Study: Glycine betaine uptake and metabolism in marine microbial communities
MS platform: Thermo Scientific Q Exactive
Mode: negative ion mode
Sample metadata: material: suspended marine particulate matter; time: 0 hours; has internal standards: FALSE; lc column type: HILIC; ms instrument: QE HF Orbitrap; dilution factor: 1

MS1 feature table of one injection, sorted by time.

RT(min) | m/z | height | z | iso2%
19.25 | 60.9830 | 1.4e6 | - | -
19.26 | 60.9957 | 4.0e6 | - | -
19.26 | 60.9960 | 2.2e6 | - | -
19.26 | 107.0352 | 2.2e6 | - | -
19.26 | 91.0290 | 8.0e5 | - | -
19.27 | 61.0009 | 8.9e5 | - | -
19.28 | 60.9881 | 3.9e6 | - | -
19.33 | 83.0239 | 4.0e6 | - | -
19.33 | 107.0352 | 3.6e6 | - | -
19.33 | 109.0396 | 3.4e6 | - | -
19.33 | 65.0133 | 2.0e6 | - | -
19.33 | 145.0511 | 1.7e6 | - | -
19.33 | 91.0290 | 1.7e6 | - | -
19.33 | 68.0129 | 1.4e6 | - | -
19.33 | 132.0558 | 1.3e6 | - | -
19.33 | 92.0242 | 1.2e6 | - | -
19.33 | 122.0349 | 1.1e6 | - | -
19.33 | 136.0507 | 9.7e5 | - | -
19.33 | 148.0508 | 9.5e5 | - | -
19.33 | 131.0353 | 8.9e5 | - | -
19.33 | 163.0618 | 8.6e5 | - | -
19.33 | 134.0350 | 8.0e5 | - | -
19.33 | 82.0286 | 7.4e5 | - | -
19.34 | 60.9881 | 4.8e6 | - | -
19.34 | 60.9948 | 3.4e6 | - | -
19.45 | 74.9926 | 1.8e6 | - | -
19.48 | 60.9957 | 6.1e6 | - | -
19.48 | 60.0079 | 2.5e6 | 1 | -
19.48 | 60.9829 | 9.6e5 | - | -
19.49 | 60.9888 | 2.3e6 | 1 | -
19.49 | 61.0008 | 1.4e6 | - | -
19.53 | 90.9702 | 1.4e6 | - | -
19.57 | 61.9871 | 6.1e6 | - | -
19.60 | 83.0239 | 2.2e6 | - | -
19.60 | 65.0133 | 1.1e6 | - | -
19.60 | 92.0243 | 8.1e5 | - | -
19.60 | 136.0507 | 7.7e5 | - | -
19.60 | 122.0349 | 7.3e5 | - | -
19.61 | 107.0352 | 2.8e6 | 1 | -
19.61 | 109.0396 | 2.4e6 | 1 | -
